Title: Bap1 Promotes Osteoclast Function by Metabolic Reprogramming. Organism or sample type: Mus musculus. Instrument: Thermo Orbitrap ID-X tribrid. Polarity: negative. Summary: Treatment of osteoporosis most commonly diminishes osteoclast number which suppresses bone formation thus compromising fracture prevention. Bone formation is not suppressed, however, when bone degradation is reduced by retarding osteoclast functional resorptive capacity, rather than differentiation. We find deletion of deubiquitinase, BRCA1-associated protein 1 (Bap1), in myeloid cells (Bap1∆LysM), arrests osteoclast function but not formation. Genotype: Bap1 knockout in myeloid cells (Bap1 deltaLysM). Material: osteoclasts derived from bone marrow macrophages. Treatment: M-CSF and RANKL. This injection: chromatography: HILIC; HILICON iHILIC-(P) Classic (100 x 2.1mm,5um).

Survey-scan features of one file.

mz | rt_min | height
926.312 | 4.96 | 1.8e5
283.264 | 4.96 | 1.4e5
308.088 | 4.96 | 1.1e5
68.579 | 4.96 | 7.1e4
308.114 | 4.96 | 5.4e4
599.194 | 4.96 | 4.7e4
91.022 | 4.99 | 1.2e5
344.075 | 4.99 | 4.4e4
94.981 | 5.05 | 6.8e5
78.959 | 5.08 | 7.2e5
180.067 | 5.08 | 5.0e5
420.091 | 5.08 | 3.7e5
222.977 | 5.08 | 1.7e5
78.959 | 5.10 | 1.3e6
334.970 | 5.13 | 1.0e5
110.985 | 5.16 | 4.2e6
78.959 | 5.16 | 1.7e6
222.978 | 5.16 | 1.2e6
376.927 | 5.16 | 7.2e4
190.952 | 5.19 | 1.3e5
110.987 | 5.22 | 6.3e4
110.988 | 5.22 | 5.8e4
78.959 | 5.25 | 1.3e6
176.056 | 5.25 | 4.8e4
110.985 | 5.28 | 3.5e6
282.945 | 5.28 | 1.2e5
195.051 | 5.28 | 1.1e5
129.019 | 5.31 | 9.0e4
124.007 | 5.34 | 1.1e5
196.895 | 5.34 | 9.2e4
91.022 | 5.34 | 8.4e4
210.911 | 5.34 | 7.1e4
116.928 | 5.34 | 6.8e4
288.120 | 5.34 | 5.9e4
166.054 | 5.34 | 4.8e4
185.057 | 5.37 | 1.1e5
331.072 | 5.37 | 6.2e4
79.957 | 5.43 | 6.8e4
499.052 | 5.49 | 6.9e5
125.006 | 5.49 | 8.2e4
124.005 | 5.49 | 6.8e4
124.007 | 5.52 | 1.2e7
249.022 | 5.52 | 1.3e6
624.068 | 5.52 | 1.6e5
749.085 | 5.52 | 7.2e4
749.074 | 5.52 | 6.6e4
106.981 | 5.52 | 5.8e4
79.957 | 5.54 | 9.1e4
624.061 | 5.54 | 8.9e4
124.007 | 5.57 | 1.0e7
118.051 | 5.57 | 1.5e5
118.051 | 5.60 | 1.5e5
124.007 | 5.63 | 6.3e6
471.071 | 5.66 | 1.5e6
596.085 | 5.66 | 1.4e5
818.135 | 5.66 | 1.1e5
346.042 | 5.66 | 6.4e4
721.101 | 5.66 | 5.7e4
346.068 | 5.66 | 4.6e4
346.055 | 5.69 | 1.1e7
693.119 | 5.69 | 5.5e5
94.981 | 5.69 | 5.5e5
255.233 | 5.69 | 2.9e5
347.053 | 5.69 | 2.0e5
526.119 | 5.69 | 1.4e5
91.022 | 5.69 | 1.1e5
283.264 | 5.69 | 1.0e5
112.986 | 5.69 | 6.8e4
166.054 | 5.69 | 5.3e4
368.037 | 5.69 | 5.2e4
145.051 | 5.69 | 4.4e4
179.056 | 5.71 | 1.1e5
89.024 | 5.71 | 7.3e4
147.030 | 5.71 | 4.1e4
671.155 | 5.74 | 7.8e4
324.094 | 5.77 | 9.4e5
88.040 | 5.83 | 2.5e5
128.035 | 5.83 | 2.2e5
147.049 | 5.83 | 1.9e5
152.534 | 5.83 | 7.5e4
188.056 | 5.83 | 4.1e4
306.077 | 5.86 | 2.3e6
94.981 | 5.86 | 4.2e5
124.007 | 5.86 | 2.9e5
102.056 | 5.86 | 2.0e5
146.043 | 5.86 | 4.7e4
147.049 | 5.89 | 3.0e5
171.006 | 5.89 | 1.9e5
306.072 | 5.89 | 6.3e4
146.049 | 5.89 | 4.7e4
130.062 | 5.91 | 1.4e6
88.040 | 5.91 | 1.2e6
102.056 | 5.91 | 2.1e5
387.165 | 5.94 | 2.3e5
403.149 | 5.94 | 1.8e5
94.981 | 5.97 | 4.1e5
318.096 | 5.97 | 3.1e5
256.096 | 5.97 | 2.3e5
108.012 | 5.97 | 1.9e5
154.062 | 5.97 | 1.5e5
